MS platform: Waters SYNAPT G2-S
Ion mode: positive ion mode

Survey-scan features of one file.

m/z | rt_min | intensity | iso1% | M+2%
355.244 | 9.51 | 7.6e2 | - | -
622.471 | 9.51 | 6.9e2 | - | -
138.055 | 9.51 | 6.5e2 | - | -
684.201 | 9.51 | 6.3e2 | - | -
243.884 | 9.51 | 5.6e2 | - | -
449.195 | 9.51 | 5.5e2 | - | -
285.131 | 9.51 | 5.3e2 | - | -
685.204 | 9.51 | 4.6e2 | - | -
136.048 | 9.51 | 4.4e2 | - | -
153.103 | 9.51 | 4.1e2 | - | -
162.112 | 9.51 | 3.8e2 | - | -
577.244 | 9.51 | 3.7e2 | - | -
121.040 | 9.51 | 3.4e2 | - | -
201.862 | 9.51 | 2.9e2 | - | -
587.247 | 9.51 | 2.9e2 | - | -
164.082 | 9.51 | 1.9e2 | - | -
373.231 | 9.57 | 2.6e3 | - | -
171.149 | 9.57 | 1.8e3 | - | -
351.252 | 9.57 | 1.5e3 | - | -
319.260 | 9.57 | 1.1e3 | - | -
261.110 | 9.57 | 1.0e3 | - | -
226.159 | 9.57 | 9.5e2 | - | -
427.245 | 9.57 | 6.8e2 | - | -
509.201 | 9.57 | 5.8e2 | - | -
664.514 | 9.57 | 5.7e2 | - | -
160.097 | 9.57 | 5.5e2 | - | -
137.071 | 9.57 | 4.9e2 | - | -
493.224 | 9.57 | 4.7e2 | - | -
132.078 | 9.57 | 4.5e2 | - | -
320.863 | 9.57 | 4.4e2 | - | -
429.314 | 9.57 | 4.1e2 | - | -
104.070 | 9.57 | 3.8e2 | - | -
286.202 | 9.57 | 2.6e2 | - | -
531.379 | 9.57 | 2.4e2 | - | -
383.275 | 9.62 | 2.0e3 | - | -
179.064 | 9.62 | 1.3e3 | - | -
427.301 | 9.62 | 1.2e3 | - | -
339.248 | 9.62 | 1.0e3 | - | -
315.177 | 9.62 | 7.0e2 | - | -
232.810 | 9.62 | 6.8e2 | - | -
329.226 | 9.62 | 6.7e2 | - | -
216.923 | 9.62 | 6.5e2 | - | -
215.089 | 9.62 | 5.3e2 | - | -
239.089 | 9.62 | 5.1e2 | - | -
141.066 | 9.62 | 4.7e2 | - | -
427.209 | 9.62 | 4.6e2 | - | -
333.276 | 9.62 | 4.4e2 | - | -
362.763 | 9.62 | 4.0e2 | - | -
391.282 | 9.62 | 4.0e2 | - | -
329.231 | 9.62 | 3.7e2 | - | -
343.220 | 9.62 | 3.5e2 | - | -
489.301 | 9.62 | 3.0e2 | - | -
285.201 | 9.62 | 3.0e2 | - | -
284.331 | 9.62 | 2.2e2 | - | -
166.084 | 9.70 | 2.5e3 | 20 | -
337.235 | 9.70 | 2.3e3 | - | -
200.863 | 9.70 | 1.7e3 | - | -
236.168 | 9.70 | 6.8e2 | - | -
398.239 | 9.70 | 6.7e2 | - | -
353.208 | 9.70 | 5.6e2 | - | -
151.097 | 9.70 | 5.4e2 | - | -
218.107 | 9.70 | 4.6e2 | - | -
368.775 | 9.70 | 4.5e2 | - | -
258.279 | 9.70 | 4.2e2 | - | -
347.130 | 9.70 | 4.0e2 | - | -
377.323 | 9.70 | 3.9e2 | - | -
549.193 | 9.70 | 3.8e2 | - | -
489.192 | 9.70 | 3.6e2 | - | -
377.177 | 9.70 | 3.6e2 | - | -
274.172 | 9.70 | 3.3e2 | - | -
178.098 | 9.70 | 2.6e2 | - | -
369.259 | 9.76 | 2.7e3 | - | -
184.889 | 9.76 | 1.9e3 | 13 | -
182.058 | 9.76 | 1.5e3 | - | -
201.073 | 9.76 | 1.0e3 | - | -
199.180 | 9.76 | 1.0e3 | - | -
152.022 | 9.76 | 5.1e2 | - | -
300.790 | 9.76 | 4.9e2 | - | -
166.109 | 9.76 | 3.9e2 | - | -
158.155 | 9.76 | 3.7e2 | - | -
157.084 | 9.76 | 3.3e2 | - | -
179.119 | 9.76 | 3.3e2 | - | -
206.876 | 9.76 | 3.3e2 | - | -
376.214 | 9.76 | 2.9e2 | - | -
229.155 | 9.76 | 2.4e2 | - | -
579.260 | 9.76 | 2.1e2 | - | -
213.146 | 9.84 | 8.0e2 | - | -
352.898 | 9.84 | 5.8e2 | - | -
302.078 | 9.84 | 4.9e2 | - | -
445.165 | 9.84 | 4.2e2 | - | -
124.076 | 9.84 | 3.3e2 | - | -
250.178 | 9.84 | 3.0e2 | - | -
370.868 | 9.84 | 2.9e2 | - | -
202.861 | 9.84 | 2.6e2 | - | -
274.795 | 9.84 | 2.6e2 | - | -
187.126 | 9.90 | 1.3e3 | - | -
405.172 | 9.90 | 9.6e2 | - | -
224.029 | 9.90 | 9.2e2 | - | -
268.850 | 9.90 | 7.6e2 | - | -
252.875 | 9.90 | 6.0e2 | - | -
336.837 | 9.90 | 5.4e2 | - | -
245.136 | 9.90 | 5.3e2 | - | -
193.132 | 9.90 | 5.0e2 | - | -
264.846 | 9.90 | 2.8e2 | - | -
437.205 | 9.90 | 2.4e2 | - | -
385.271 | 9.98 | 3.0e3 | - | -
332.330 | 9.98 | 8.0e2 | - | -
271.188 | 9.98 | 7.2e2 | - | -
187.095 | 9.98 | 6.4e2 | - | -
136.022 | 9.98 | 5.8e2 | - | -
175.132 | 9.98 | 5.0e2 | - | -
637.243 | 9.98 | 4.8e2 | - | -
151.087 | 9.98 | 4.0e2 | - | -
316.761 | 9.98 | 4.0e2 | - | -
498.898 | 9.98 | 2.9e2 | - | -
472.810 | 9.98 | 2.3e2 | - | -
216.837 | 10.03 | 1.3e3 | - | -
207.111 | 10.03 | 7.8e2 | - | -
289.125 | 10.03 | 7.4e2 | - | -
301.161 | 10.03 | 7.2e2 | - | -
331.208 | 10.03 | 5.3e2 | - | -
352.809 | 10.03 | 5.2e2 | - | -
315.181 | 10.03 | 4.5e2 | - | -
609.260 | 10.03 | 4.5e2 | - | -
384.749 | 10.03 | 3.7e2 | - | -
284.824 | 10.03 | 3.3e2 | - | -
357.115 | 10.03 | 3.2e2 | - | -
681.271 | 10.03 | 2.7e2 | - | -
165.048 | 10.03 | 2.1e2 | - | -
301.075 | 10.09 | 1.8e3 | - | -
201.074 | 10.09 | 1.2e3 | - | -
280.097 | 10.09 | 5.1e2 | - | -
305.156 | 10.09 | 4.8e2 | - | -
167.081 | 10.09 | 4.7e2 | - | -
653.285 | 10.09 | 4.3e2 | - | -
533.216 | 10.09 | 4.0e2 | - | -
135.003 | 10.09 | 3.7e2 | - | -
202.134 | 10.09 | 2.8e2 | - | -
317.120 | 10.17 | 3.0e3 | - | -
284.294 | 10.17 | 6.7e2 | - | -
176.118 | 10.17 | 6.6e2 | - | -
139.087 | 10.17 | 5.7e2 | - | -
229.068 | 10.17 | 5.5e2 | - | -
303.104 | 10.17 | 5.4e2 | - | -
421.230 | 10.17 | 3.2e2 | - | -
665.295 | 10.17 | 2.6e2 | - | -
373.222 | 10.17 | 2.6e2 | - | -
287.145 | 10.17 | 2.2e2 | - | -
171.099 | 10.23 | 1.3e3 | - | -
150.103 | 10.23 | 9.2e2 | - | -
247.167 | 10.23 | 5.2e2 | - | -
350.255 | 10.23 | 3.4e2 | - | -
420.883 | 10.23 | 2.9e2 | - | -
318.129 | 10.23 | 2.2e2 | - | -
383.311 | 10.31 | 1.1e3 | - | -
257.135 | 10.31 | 1.1e3 | - | -
333.152 | 10.31 | 4.9e2 | - | -
449.197 | 10.31 | 4.6e2 | - | -
220.114 | 10.31 | 3.3e2 | - | -
401.140 | 10.31 | 3.0e2 | - | -
138.067 | 10.31 | 2.5e2 | - | -
305.100 | 10.31 | 2.5e2 | - | -
243.120 | 10.36 | 9.6e2 | - | -
598.834 | 10.36 | 5.7e2 | - | -
436.857 | 10.36 | 5.0e2 | - | -
234.892 | 10.36 | 4.0e2 | - | -
255.119 | 10.36 | 3.9e2 | - | -
271.115 | 10.36 | 2.8e2 | - | -
464.858 | 10.36 | 2.2e2 | - | -
286.952 | 10.36 | 2.0e2 | - | -
349.181 | 10.36 | 1.7e2 | - | -
338.283 | 10.44 | 2.6e3 | 35 | -
361.146 | 10.44 | 1.7e3 | 26 | -
174.127 | 10.44 | 1.3e3 | - | -
245.099 | 10.44 | 1.0e3 | - | -
259.116 | 10.44 | 4.6e2 | - | -
132.078 | 10.44 | 4.0e2 | - | -
179.118 | 10.44 | 2.9e2 | - | -
199.095 | 10.44 | 2.7e2 | - | -
177.138 | 10.44 | 2.3e2 | - | -
524.358 | 10.50 | 1.1e3 | - | -
233.078 | 10.50 | 7.9e2 | - | -
514.872 | 10.50 | 6.9e2 | - | -
221.162 | 10.50 | 4.7e2 | - | -
438.855 | 10.50 | 2.7e2 | - | -
152.107 | 10.50 | 2.6e2 | - | -
290.078 | 10.50 | 2.4e2 | - | -
172.097 | 10.50 | 2.3e2 | - | -
406.173 | 10.50 | 2.3e2 | - | -
215.125 | 10.56 | 2.4e3 | - | -
125.091 | 10.56 | 8.8e2 | - | -
181.109 | 10.56 | 3.5e2 | - | -
150.977 | 10.56 | 3.5e2 | - | -
750.774 | 10.56 | 3.4e2 | - | -
124.075 | 10.56 | 2.7e2 | - | -
111.067 | 10.56 | 2.6e2 | - | -
393.296 | 10.64 | 1.9e3 | - | -
261.130 | 10.64 | 8.6e2 | - | -
191.129 | 10.64 | 3.5e2 | - | -
178.097 | 10.64 | 3.0e2 | - | -
